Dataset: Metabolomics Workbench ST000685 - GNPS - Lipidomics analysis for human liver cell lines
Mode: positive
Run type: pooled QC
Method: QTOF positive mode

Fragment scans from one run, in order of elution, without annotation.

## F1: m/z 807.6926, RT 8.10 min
807.694 100
748.622 21
624.628 8
184.073 6
748.568 3
748.498 2
624.571 2
600.609 1
624.505 1
594.612 1
618.622 1
801.681 1

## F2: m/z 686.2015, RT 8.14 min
686.204 100
431.088 14
343.015 8
429.090 7
341.018 5
357.069 5
430.091 5
355.071 5
342.019 4
221.084 3
356.070 2
361.028 2
281.052 1
402.983 1
223.080 1
359.030 1
207.032 1
222.083 1

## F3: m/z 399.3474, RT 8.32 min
184.072 100
264.267 78
399.349 31
265.273 15
338.969 14
86.098 13
299.164 12
185.076 8
82.066 5
256.969 5
57.075 4
125.001 4
256.956 4
368.392 4
95.086 3
121.100 2
265.265 2
137.135 2

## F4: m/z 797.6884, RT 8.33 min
797.690 100
184.073 10
264.268 3
738.612 2
265.270 2
614.622 1
617.627 1
738.575 1
266.271 1
185.076 1

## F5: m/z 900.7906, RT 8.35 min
900.790 100
841.611 13
86.097 5
829.720 4
198.088 3
717.614 3
184.072 2
695.637 1
897.872 1
629.479 1
840.697 1
603.462 1

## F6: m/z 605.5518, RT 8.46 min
605.557 100
264.268 45
265.271 39
587.597 14
282.279 6
283.283 5
252.268 4
253.271 4
575.596 3
236.236 2
250.252 2
341.361 1
267.267 1
237.240 1
251.255 1
95.086 1
340.357 1
603.599 1

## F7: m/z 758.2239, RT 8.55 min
758.223 100
281.051 19
503.108 16
429.088 11
184.072 9
341.018 8
355.069 7
415.038 7
221.083 5
299.061 5
326.967 2
147.065 2
359.029 2
207.032 1
295.104 1
267.000 1
741.199 1
149.044 1

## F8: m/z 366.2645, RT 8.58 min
88.113 100
366.264 19
279.096 2

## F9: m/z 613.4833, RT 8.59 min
613.483 100
262.253 30
263.257 27
578.522 5
277.214 3
135.113 2
264.268 2
265.273 2
179.145 1
231.215 1
161.132 1
133.100 1
369.380 1
81.071 1

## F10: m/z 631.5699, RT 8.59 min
262.252 100
263.256 77
613.612 32
280.263 16
631.568 13
281.267 12
601.615 9
250.253 9
264.268 9
251.256 7
265.272 5
369.389 3
368.389 3

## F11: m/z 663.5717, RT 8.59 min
645.638 100
663.579 81
607.394 42
495.270 41
551.330 30
278.285 26
279.289 25
627.624 17
439.206 14
262.252 12
369.352 11
525.895 7
263.255 6
526.899 4
297.297 3
266.285 3
383.142 3
561.947 3

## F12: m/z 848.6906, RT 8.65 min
848.694 100
789.575 5
789.483 5
184.072 5
788.573 2
549.485 2
597.470 2
845.928 2
789.521 2
575.435 1
551.493 1
788.599 1
577.524 1
146.982 1
665.577 1

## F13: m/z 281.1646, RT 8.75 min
151.028 100
150.026 78
149.023 43
207.092 10
122.032 6
121.028 4
206.087 3
57.073 2
94.038 2
123.033 2
205.089 2
264.208 1
93.036 1
161.000 1

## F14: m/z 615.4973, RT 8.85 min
615.500 100
264.268 12
265.273 7
277.215 4
613.525 3
135.115 2
259.202 1
541.461 1
278.290 1
151.111 1
557.164 1
107.086 1
121.098 1
310.088 1
295.225 1
278.219 1
267.286 1
147.118 1

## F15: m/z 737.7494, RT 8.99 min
737.754 100
88.112 21
720.590 15
702.580 15
437.357 15
650.644 14
59.062 14
632.630 14
440.388 10
520.434 9
720.501 8
502.324 6
492.398 6
519.428 4
263.227 4
437.974 4
431.282 4
579.536 4

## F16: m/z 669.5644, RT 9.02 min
669.564 100
369.351 21
283.223 5
301.236 3
301.215 3
161.130 2
301.178 2
283.259 2
243.210 2
284.266 2
311.295 2
407.289 1
651.638 1
489.367 1
245.224 1
165.167 1
610.384 1
149.129 1

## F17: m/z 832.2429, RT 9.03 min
832.241 100
355.070 27
281.050 8
429.088 5
221.084 5
503.106 4
341.017 3
415.034 3
577.124 2
184.072 2
299.062 2
773.513 2
649.514 2
815.224 1
266.999 1
400.984 1
295.104 1
147.064 1

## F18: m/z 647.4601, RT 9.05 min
647.461 100
278.284 12
279.288 10
629.646 5
264.268 3
441.292 3
265.272 2
347.176 2
297.298 2
296.295 2
617.645 1
267.287 1
266.284 1
591.399 1
291.115 1
645.569 1
292.299 1
385.230 1

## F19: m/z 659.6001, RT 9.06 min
659.599 100
634.648 11
368.390 5
262.251 4
284.294 2
263.256 2
641.662 2
264.266 2
641.583 2
616.649 2
291.288 2
284.301 2
266.283 2
397.373 2
319.260 1
254.283 1
293.216 1
248.242 1

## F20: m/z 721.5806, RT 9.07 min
721.580 100
397.275 11
580.536 3
451.219 2
719.268 1
184.075 1

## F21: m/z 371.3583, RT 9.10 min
371.357 100
355.067 32
266.998 17
129.053 12
281.051 8
285.010 8
148.121 7
147.118 7
288.275 4
246.223 4
355.210 4
250.968 4
258.230 3
235.233 3
216.178 3
111.043 3
133.100 3
218.193 3

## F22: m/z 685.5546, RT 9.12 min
685.554 100
468.413 36
440.382 24
412.349 18
496.444 16
467.409 15
411.346 13
439.377 13
524.476 10
317.208 9
495.439 4
523.471 3
552.508 2
384.320 2
369.350 1
183.174 1
299.201 1
383.312 1

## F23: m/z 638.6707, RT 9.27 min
638.671 100
620.665 22
269.304 13
268.299 8
369.392 6
311.295 6
283.264 5
621.616 4
337.276 3
270.305 3
621.311 3
287.313 2
370.391 2
565.245 2
286.311 2
109.100 2
95.085 1

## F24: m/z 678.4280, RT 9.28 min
643.638 100
660.666 54
292.298 12
264.267 10
642.642 9
362.358 8
641.632 6
361.356 6
278.284 4
282.278 2
360.350 2
678.436 2
363.362 2
661.648 2
280.298 1
310.308 1

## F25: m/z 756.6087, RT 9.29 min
756.610 100
696.589 37
337.243 16
355.253 6
700.665 2
397.293 2
184.072 2
754.173 2
714.610 1
415.303 1
360.354 1
474.474 1
416.313 1
373.271 1

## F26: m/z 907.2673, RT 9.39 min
907.263 100
429.089 11
430.090 9
355.070 8
356.072 6
341.017 3
281.050 3
342.017 2
221.083 2
890.239 2
282.051 1
503.107 1
299.063 1
625.516 1
415.034 1
295.106 1
416.040 1
222.085 1

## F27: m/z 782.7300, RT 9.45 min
782.732 100
184.073 37
88.113 15
551.504 10
264.268 9
502.498 9
723.489 7
523.472 4
599.500 3
577.518 2
780.070 2
236.237 1
765.657 1

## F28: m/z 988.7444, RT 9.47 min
988.757 100
669.488 6
643.471 4
953.773 4
864.680 3
88.113 2
605.556 2
971.791 2
928.586 2
925.539 1
591.483 1
184.069 1
617.525 1
551.500 1
970.507 1
930.734 1
921.541 1
907.517 1

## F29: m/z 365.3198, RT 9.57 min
365.320 100
203.052 42
157.099 10
211.149 8
185.039 6
197.132 5
239.182 5
199.147 4
145.101 4
169.102 4
81.071 4
143.083 4
320.301 4
183.116 4
185.133 3
171.115 3
213.165 3
304.947 2

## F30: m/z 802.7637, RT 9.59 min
802.763 100
601.520 79
579.525 67
578.525 40
503.407 34
522.525 32
493.427 29
505.427 27
784.759 26
573.489 26
529.416 19
507.440 18
528.414 18
184.072 17
545.458 17
547.473 14
519.444 14
520.509 13

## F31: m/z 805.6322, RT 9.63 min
805.635 100
525.450 4
746.492 4
599.504 3
605.509 3
622.494 3
549.398 3
745.620 2
723.625 2
580.537 2
545.450 2
745.604 2
519.452 1
184.073 1
523.378 1
551.461 1
577.515 1
523.527 1

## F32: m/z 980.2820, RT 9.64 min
980.283 100
429.089 13
503.109 11
355.070 10
281.051 7
341.018 3
221.084 3
415.038 2
299.061 2
963.250 2
295.103 2
369.122 1
359.030 1
977.111 1
207.033 1
489.057 1
725.170 1
239.095 1

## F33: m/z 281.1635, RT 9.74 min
151.028 100
150.026 85
149.022 68
281.164 12
207.090 12
206.087 6
121.027 5
123.032 4
205.085 4
122.031 3
100.981 2
160.995 2
161.029 2
93.033 1
65.038 1

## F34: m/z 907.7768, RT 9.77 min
847.676 100
849.687 41
847.634 32
605.554 29
822.663 27
429.089 24
355.070 23
285.220 22
623.507 22
430.086 22
431.086 20
611.502 18
597.479 17
904.796 15
184.073 14
621.469 13
771.647 13
627.496 11

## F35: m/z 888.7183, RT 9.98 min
577.520 100
888.715 97
871.739 16
875.713 6
575.503 4
615.498 4
589.483 2
313.274 2
584.576 2
88.113 1
853.731 1
339.289 1
575.667 1
601.519 1

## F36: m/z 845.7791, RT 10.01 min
550.491 100
548.475 68
828.717 66
572.476 63
574.491 60
600.507 59
549.487 53
547.473 38
546.460 36
571.472 29
573.487 27
576.507 23
599.503 23
545.455 18
602.523 18
810.707 14
261.220 11
575.502 10

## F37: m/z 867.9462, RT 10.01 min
523.471 100
851.710 59
595.476 34
623.503 32
599.506 24
593.518 20
597.480 20
549.483 18
311.236 17
547.477 15
601.511 15
595.461 15
552.507 13
293.224 11
611.455 10
576.505 10
865.701 10
551.503 10

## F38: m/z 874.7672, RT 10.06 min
874.770 100
577.509 12
857.744 12
576.502 10
578.514 9
600.502 8
575.497 7
853.734 6
601.505 6
579.515 5
599.497 5
597.489 3
574.491 2
573.488 2
603.518 2
602.516 1
839.735 1
598.490 1

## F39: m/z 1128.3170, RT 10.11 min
1128.323 100
429.090 12
355.071 11
503.109 4
281.052 4
1111.295 3
221.084 3
341.018 2
295.103 2
369.123 1
577.129 1
415.037 1
299.061 1
651.149 1

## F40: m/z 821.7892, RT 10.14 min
548.477 100
524.477 94
576.509 93
523.473 60
547.474 59
522.462 47
575.505 42
550.493 33
521.458 28
604.540 21
549.489 16
578.524 14
804.719 7
603.536 7
520.446 6
577.520 6
263.237 4
819.089 4

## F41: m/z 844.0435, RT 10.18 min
825.704 100
827.727 36
523.469 34
573.482 32
547.476 31
577.514 30
599.503 25
603.532 23
262.246 23
575.505 22
569.451 19
549.496 16
549.487 15
825.664 13
825.802 13
265.276 13
261.218 11
545.459 11

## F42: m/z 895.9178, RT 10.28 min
551.502 100
623.504 39
879.737 26
575.502 26
893.748 23
262.254 22
597.488 22
614.617 21
599.505 20
613.604 19
598.488 19
263.256 16
591.525 15
578.523 15
625.509 12
590.521 12

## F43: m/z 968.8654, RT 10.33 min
968.869 100
88.112 26
577.524 4
965.723 2
951.694 2
601.520 2
625.513 2
589.522 1
599.510 1
908.717 1
908.642 1
640.600 1
184.074 1
591.530 1
649.525 1
578.534 1
950.902 1
951.820 1

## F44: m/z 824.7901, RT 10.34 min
551.495 100
550.492 85
524.476 61
525.479 60
579.527 59
578.523 43
523.470 25
553.510 25
549.489 25
552.507 20
577.519 11
522.459 5
607.557 5
807.735 3
606.552 3
822.104 2
521.458 2
239.236 2

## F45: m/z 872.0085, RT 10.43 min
575.503 100
868.755 94
599.504 83
573.489 50
601.517 48
855.744 41
591.546 34
577.522 34
265.269 24
264.269 24
589.515 23
551.512 23
600.511 22
262.254 22
615.617 22
853.768 20
576.508 19
266.275 18

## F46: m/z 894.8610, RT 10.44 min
894.865 100
614.625 16
264.269 14
612.608 4
262.253 3
392.389 1
577.514 1
603.529 1
579.526 1
576.507 1
578.523 1
602.525 1
891.992 1

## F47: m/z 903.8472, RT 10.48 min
604.532 100
603.526 92
605.541 71
602.519 66
606.545 59
886.785 55
601.512 37
630.546 16
629.540 16
579.524 15
600.506 13
578.520 10
607.557 9
580.528 8
608.559 8
868.777 7
628.538 7
577.515 5

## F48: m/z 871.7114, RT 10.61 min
871.718 100
615.627 61
264.268 48
855.747 25
614.625 24
265.271 21
869.053 4
599.510 3
587.595 3
392.392 3
393.393 3

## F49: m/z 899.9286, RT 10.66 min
601.520 100
602.523 92
600.509 75
882.761 66
603.537 40
599.501 40
578.521 28
577.522 23
604.539 22
626.522 20
671.575 20
265.272 12
616.634 11
883.765 11
615.628 11
264.267 10
627.536 9
864.756 9

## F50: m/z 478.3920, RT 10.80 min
88.113 100
478.389 21
337.275 15
167.992 4

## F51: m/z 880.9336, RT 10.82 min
579.528 100
607.559 92
581.541 74
578.523 71
606.554 71
580.538 70
577.519 27
605.550 23
551.502 9
863.797 3
877.989 2
265.253 2
609.570 1
239.237 1
553.513 1
552.507 1
266.257 1
267.266 1

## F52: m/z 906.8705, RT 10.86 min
607.559 100
605.544 86
606.554 72
604.538 61
577.518 30
633.580 28
603.535 17
609.572 16
608.569 14
632.570 6
889.816 6
578.522 3
576.507 3
579.526 3
903.911 2
265.252 2
631.566 1
266.255 1

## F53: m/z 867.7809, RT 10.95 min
580.539 100
579.534 52
865.022 2
253.251 1

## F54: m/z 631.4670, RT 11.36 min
631.472 100
563.443 12
263.125 8
195.098 2
613.461 1
629.447 1
629.498 1

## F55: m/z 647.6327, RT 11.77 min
647.634 100
527.899 1
441.289 1
645.574 1
71.086 1
587.892 1
85.101 1
265.253 1
587.855 1
545.916 1
57.073 1
526.902 1

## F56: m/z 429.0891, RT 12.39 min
165.090 100
429.087 47
341.017 25
163.111 16
371.162 16
191.106 15
310.281 13
205.121 12
149.095 11
369.122 10
177.090 10
411.362 9
401.339 8
324.985 8
359.028 8
219.136 7
281.048 6
137.094 5
